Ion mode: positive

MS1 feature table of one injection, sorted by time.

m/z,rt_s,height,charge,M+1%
410.165,28,1.6e4,-,-
414.252,28,1.4e4,-,-
408.370,28,1.2e4,-,-
415.037,28,1.1e4,-,-
426.430,28,9.2e3,-,-
414.247,28,8.8e3,-,-
413.377,28,7.0e3,-,-
443.389,28,6.8e3,-,-
415.303,28,6.1e3,-,-
413.177,28,5.4e3,-,-
421.257,28,5.0e3,-,-
431.086,28,4.5e3,-,-
400.377,29,3.5e4,-,-
419.277,29,2.8e4,1,20
439.339,29,2.2e4,1,27
405.226,29,1.8e4,-,-
421.345,29,1.5e4,-,-
424.311,29,1.3e4,-,-
441.355,29,1.2e4,-,-
433.241,29,1.1e4,-,-
441.413,29,1.1e4,-,-
423.345,29,1.1e4,-,-
424.426,29,1.0e4,-,-
437.341,29,9.4e3,-,-
407.187,29,6.6e3,-,-
438.260,29,5.9e3,-,-
413.217,29,5.1e3,-,-
440.360,29,4.9e3,-,-
437.324,30,2.6e4,-,-
403.201,30,2.0e4,-,-
449.375,30,1.2e4,-,-
435.235,30,1.2e4,-,-
435.270,30,1.1e4,-,-
449.272,30,1.0e4,-,-
418.163,30,9.4e3,-,-
414.430,30,7.6e3,-,-
441.189,30,7.1e3,-,-
430.213,30,6.3e3,-,-
442.390,30,6.0e3,-,-
445.312,30,6.0e3,-,-
